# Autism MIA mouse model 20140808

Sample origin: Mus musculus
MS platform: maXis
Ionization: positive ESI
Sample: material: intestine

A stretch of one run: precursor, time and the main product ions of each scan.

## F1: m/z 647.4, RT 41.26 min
Very strong (>70%): 647.4
Strong (30-70%): 262.2
Medium (10-30%): 171.0 / 174.1 / 264.3 / 433.3 / 629.6 / 643.5 / 645.6 / 647.6

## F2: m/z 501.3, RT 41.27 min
Very strong (>70%): 501.3
Strong (30-70%): 501.3
Weak (<10%): 161.1 / 190.1 / 212.1 / 402.2 / 423.2 / 430.7 / 473.4 / 473.4

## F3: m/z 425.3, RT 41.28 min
Very strong (>70%): 425.3
Medium (10-30%): 133.1 / 338.3 / 357.2 / 373.7 / 379.3 / 422.3 / 425.2 / 425.4 / 425.4

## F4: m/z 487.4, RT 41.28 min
Very strong (>70%): 487.4
Strong (30-70%): 485.3
Medium (10-30%): 151.1 / 445.3 / 470.6 / 484.3 / 485.2 / 485.3 / 487.3 / 487.4

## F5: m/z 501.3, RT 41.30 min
Very strong (>70%): 501.3
Weak (<10%): 219.5 / 245.1 / 324.4 / 355.0 / 437.3 / 443.3 / 446.3 / 499.4 / 501.0

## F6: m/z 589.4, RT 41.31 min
Very strong (>70%): 589.4
Strong (30-70%): 587.4
Medium (10-30%): 227.2 / 241.2 / 253.1 / 289.1 / 334.2 / 355.3 / 392.3 / 558.8

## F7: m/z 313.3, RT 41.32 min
Very strong (>70%): 311.3 / 313.3
Strong (30-70%): 137.1 / 148.6 / 253.1 / 297.1
Medium (10-30%): 116.7 / 131.0 / 259.2 / 313.2

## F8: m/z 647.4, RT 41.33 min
Very strong (>70%): 647.4
Strong (30-70%): 262.2 / 645.5
Medium (10-30%): 250.2 / 280.3 / 391.2 / 628.6 / 629.6 / 630.6 / 644.5

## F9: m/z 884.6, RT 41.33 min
Very strong (>70%): 147.0 / 882.6 / 884.6
Strong (30-70%): 123.3 / 277.1 / 679.6 / 778.5 / 819.5 / 819.8 / 882.6

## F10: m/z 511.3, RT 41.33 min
Very strong (>70%): 511.3
Strong (30-70%): 109.1 / 148.8 / 186.1 / 219.1 / 291.2 / 492.4 / 506.8 / 511.4
Medium (10-30%): 398.8

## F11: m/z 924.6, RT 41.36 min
Very strong (>70%): 922.0
Strong (30-70%): 675.5 / 856.6 / 923.0 / 924.6
Medium (10-30%): 268.1 / 673.5 / 674.5 / 677.5 / 809.6

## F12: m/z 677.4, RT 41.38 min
Very strong (>70%): 677.5 / 677.5
Strong (30-70%): 188.1 / 211.3 / 289.2 / 296.9 / 405.3 / 464.6 / 535.5 / 675.4

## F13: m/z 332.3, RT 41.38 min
Very strong (>70%): 313.3 / 332.3
Strong (30-70%): 88.7 / 151.1 / 155.2 / 213.4 / 239.2 / 290.2 / 291.0 / 314.3

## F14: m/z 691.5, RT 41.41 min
Very strong (>70%): 691.5
Strong (30-70%): 184.1
Medium (10-30%): 163.0 / 175.8 / 263.7 / 345.9 / 687.9 / 688.0 / 688.6 / 689.5

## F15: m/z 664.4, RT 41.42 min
Very strong (>70%): 664.4
Strong (30-70%): 166.1 / 295.0 / 629.4 / 661.4 / 662.0 / 662.5
Medium (10-30%): 602.1 / 661.5 / 664.6

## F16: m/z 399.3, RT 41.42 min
Very strong (>70%): 399.3
Strong (30-70%): 149.0 / 379.3 / 399.2
Medium (10-30%): 49.2 / 93.2 / 99.7 / 243.1 / 257.2 / 379.3

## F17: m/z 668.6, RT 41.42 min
Very strong (>70%): 668.6
Strong (30-70%): 301.7 / 344.0 / 664.9 / 668.7
Medium (10-30%): 319.2 / 384.4 / 475.2 / 539.9 / 665.4

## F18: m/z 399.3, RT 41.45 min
Very strong (>70%): 399.3
Strong (30-70%): 379.3
Medium (10-30%): 149.6 / 253.0 / 273.2 / 297.1 / 354.3 / 397.3 / 397.3 / 399.2

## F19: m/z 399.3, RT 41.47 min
Very strong (>70%): 399.3
Strong (30-70%): 379.3 / 397.3
Medium (10-30%): 167.1 / 171.1 / 250.3 / 264.3 / 272.3 / 397.3 / 399.3

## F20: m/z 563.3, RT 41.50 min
Very strong (>70%): 561.4 / 563.3
Strong (30-70%): 560.5 / 561.1
Medium (10-30%): 109.1 / 130.1 / 254.6 / 551.8 / 555.3 / 563.5

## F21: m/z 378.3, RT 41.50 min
Very strong (>70%): 376.3 / 378.3
Strong (30-70%): 124.0 / 184.1 / 308.3 / 358.0
Medium (10-30%): 111.4 / 158.3 / 176.9 / 306.0

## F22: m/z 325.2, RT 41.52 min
Very strong (>70%): 325.2
Strong (30-70%): 325.3
Medium (10-30%): 55.5 / 161.1 / 224.1 / 251.1 / 259.1 / 288.9 / 323.1 / 323.2

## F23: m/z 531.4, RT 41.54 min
Very strong (>70%): 531.4
Medium (10-30%): 174.1 / 177.1 / 227.2 / 367.3 / 452.7 / 465.4 / 512.4 / 529.2 / 529.3

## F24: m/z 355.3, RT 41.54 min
Very strong (>70%): 355.3
Strong (30-70%): 353.3 / 353.3
Medium (10-30%): 151.1 / 202.0 / 313.3 / 338.4 / 353.2 / 353.4 / 355.2

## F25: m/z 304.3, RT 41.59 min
Very strong (>70%): 304.3
Strong (30-70%): 212.2
Medium (10-30%): 46.5 / 57.7 / 91.1 / 121.0 / 123.0 / 158.2 / 212.2 / 304.4

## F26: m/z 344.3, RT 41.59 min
Very strong (>70%): 344.3
Strong (30-70%): 109.1 / 240.3 / 241.3 / 245.0 / 256.3 / 264.3 / 298.3 / 328.1 / 342.3

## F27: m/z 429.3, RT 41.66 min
Very strong (>70%): 429.3 / 429.3
Strong (30-70%): 290.2 / 386.2 / 427.3
Medium (10-30%): 199.0 / 342.9 / 427.3 / 429.0 / 429.2

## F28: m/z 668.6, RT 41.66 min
Very strong (>70%): 668.6
Strong (30-70%): 664.9 / 665.4 / 666.4
Medium (10-30%): 92.4 / 238.1 / 310.2 / 380.3 / 518.9 / 665.1

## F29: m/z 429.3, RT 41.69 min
Very strong (>70%): 429.3
Strong (30-70%): 429.3
Medium (10-30%): 184.8 / 301.1 / 325.3 / 359.2 / 426.3 / 427.2 / 427.3 / 427.3

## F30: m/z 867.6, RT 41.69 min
Very strong (>70%): 184.1 / 867.6
Strong (30-70%): 65.6 / 262.0 / 378.6 / 741.4 / 808.6 / 812.5 / 864.6 / 865.6

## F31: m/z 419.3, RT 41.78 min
Very strong (>70%): 419.3
Medium (10-30%): 208.2 / 244.9 / 264.3 / 297.2 / 327.7 / 343.9 / 382.2 / 416.3 / 419.1

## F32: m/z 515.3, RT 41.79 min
Very strong (>70%): 515.4
Strong (30-70%): 513.3 / 513.4
Medium (10-30%): 174.2 / 260.3 / 377.2 / 423.2 / 469.4 / 513.3 / 515.2

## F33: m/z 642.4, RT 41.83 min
Very strong (>70%): 642.4
Strong (30-70%): 642.6
Medium (10-30%): 80.9 / 196.2 / 580.5 / 631.5 / 639.4 / 639.4 / 640.4 / 642.5

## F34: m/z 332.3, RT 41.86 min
Very strong (>70%): 332.3
Strong (30-70%): 117.0 / 163.2 / 183.1 / 201.5 / 240.3 / 255.1 / 272.1 / 310.3
Medium (10-30%): 211.2

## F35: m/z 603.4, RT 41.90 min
Very strong (>70%): 603.4
Strong (30-70%): 601.5
Medium (10-30%): 199.1 / 262.2 / 316.6 / 391.2 / 489.3 / 600.4 / 601.5 / 603.5

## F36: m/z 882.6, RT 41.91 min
Very strong (>70%): 147.0 / 882.6
Strong (30-70%): 184.1 / 699.5 / 700.5 / 701.6 / 703.6 / 879.5 / 879.6 / 880.6

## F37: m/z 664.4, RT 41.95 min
Very strong (>70%): 664.4
Strong (30-70%): 523.5 / 551.4 / 661.4 / 661.6
Medium (10-30%): 183.1 / 495.3 / 551.3 / 607.6 / 664.6

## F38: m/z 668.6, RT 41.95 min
Very strong (>70%): 665.5 / 668.6
Strong (30-70%): 135.1 / 309.3 / 311.3 / 665.0 / 666.0
Medium (10-30%): 301.1 / 331.1 / 666.5

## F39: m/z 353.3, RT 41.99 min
Very strong (>70%): 353.3
Strong (30-70%): 170.1 / 224.1 / 227.1 / 298.2
Medium (10-30%): 187.4 / 265.3 / 319.3 / 332.3 / 350.3

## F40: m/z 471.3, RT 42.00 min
Very strong (>70%): 471.3
Medium (10-30%): 81.2 / 276.3 / 365.2 / 366.2 / 409.9 / 411.5 / 469.3 / 469.3 / 471.4

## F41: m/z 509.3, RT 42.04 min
Very strong (>70%): 509.3
Medium (10-30%): 197.2 / 333.2 / 367.3 / 394.3 / 397.8 / 439.1 / 449.3 / 489.2 / 507.3

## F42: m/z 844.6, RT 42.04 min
Very strong (>70%): 832.6
Strong (30-70%): 147.0 / 184.1 / 599.5 / 673.5 / 773.5 / 783.5 / 797.5 / 833.6 / 834.6

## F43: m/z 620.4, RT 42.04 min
Very strong (>70%): 620.4
Medium (10-30%): 262.3 / 263.3 / 264.3 / 281.3 / 400.3 / 488.5 / 561.4 / 597.4 / 617.6

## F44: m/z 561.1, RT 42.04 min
Very strong (>70%): 559.1
Strong (30-70%): 561.1 / 561.4
Medium (10-30%): 143.0 / 365.2 / 483.4 / 520.9 / 559.4 / 559.4 / 559.5

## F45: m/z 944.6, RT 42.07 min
Very strong (>70%): 808.6
Strong (30-70%): 251.2 / 378.3 / 527.4 / 561.3 / 809.6 / 832.6 / 854.5 / 914.8 / 944.6

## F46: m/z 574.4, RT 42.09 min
Very strong (>70%): 574.4
Strong (30-70%): 58.9 / 184.1 / 376.0 / 442.4 / 515.3 / 570.5 / 571.4 / 572.5 / 574.4

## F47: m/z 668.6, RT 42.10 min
Very strong (>70%): 668.6
Strong (30-70%): 664.9 / 665.4 / 668.6
Medium (10-30%): 264.3 / 283.3 / 330.5 / 666.6 / 668.4 / 668.7

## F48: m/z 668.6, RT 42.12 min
Very strong (>70%): 664.9 / 668.6 / 668.6
Strong (30-70%): 383.3 / 427.2 / 613.5 / 647.9 / 663.5 / 665.4 / 666.4

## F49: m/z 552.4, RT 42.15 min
Very strong (>70%): 184.1 / 552.4
Strong (30-70%): 83.5 / 185.1 / 258.1 / 364.1 / 369.3 / 549.5 / 550.6 / 552.5

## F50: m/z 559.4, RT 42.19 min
Very strong (>70%): 559.4
Strong (30-70%): 557.4 / 559.1 / 559.5
Medium (10-30%): 201.5 / 353.2 / 526.3 / 556.4 / 556.8 / 559.5

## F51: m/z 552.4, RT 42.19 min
Very strong (>70%): 184.1 / 552.4
Strong (30-70%): 104.1 / 185.1 / 188.1 / 336.2 / 345.2 / 550.3 / 550.6 / 550.7

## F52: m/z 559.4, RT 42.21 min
Very strong (>70%): 559.4
Medium (10-30%): 240.7 / 284.3 / 452.8 / 463.0 / 477.2 / 554.7 / 557.5 / 559.1
Weak (<10%): 475.2

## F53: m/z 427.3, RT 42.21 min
Very strong (>70%): 427.3
Strong (30-70%): 425.3
Medium (10-30%): 140.1 / 226.9 / 229.2 / 254.3 / 363.2 / 370.3 / 425.3 / 427.2

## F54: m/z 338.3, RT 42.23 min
Very strong (>70%): 338.3
Strong (30-70%): 46.4 / 110.1 / 114.1 / 121.1 / 133.5 / 186.2 / 187.1 / 203.0 / 321.3

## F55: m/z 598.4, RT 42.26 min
Very strong (>70%): 598.4
Strong (30-70%): 215.0 / 243.2 / 323.1 / 330.3 / 340.4 / 397.3 / 527.4 / 595.4 / 598.5

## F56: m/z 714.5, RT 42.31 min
Very strong (>70%): 184.1
Medium (10-30%): 89.2 / 158.8 / 333.2 / 575.5 / 576.5 / 577.5 / 655.5 / 714.5 / 714.5

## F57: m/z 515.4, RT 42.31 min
Very strong (>70%): 515.4
Medium (10-30%): 132.1 / 288.1 / 377.3 / 379.3 / 464.2 / 475.3 / 513.4 / 515.0 / 515.3

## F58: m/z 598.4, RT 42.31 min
Very strong (>70%): 598.4
Strong (30-70%): 99.5 / 104.1 / 311.3 / 358.4 / 374.3 / 596.3 / 596.5
Medium (10-30%): 548.5 / 596.5

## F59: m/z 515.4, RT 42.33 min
Very strong (>70%): 515.4
Strong (30-70%): 515.4
Medium (10-30%): 380.3 / 482.3 / 512.3 / 512.4 / 512.8 / 513.4 / 513.6
Weak (<10%): 469.3

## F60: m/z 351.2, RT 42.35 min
Very strong (>70%): 349.2 / 351.2
Strong (30-70%): 146.5 / 184.1 / 192.2 / 239.2 / 336.3
Medium (10-30%): 189.5 / 337.3 / 351.3
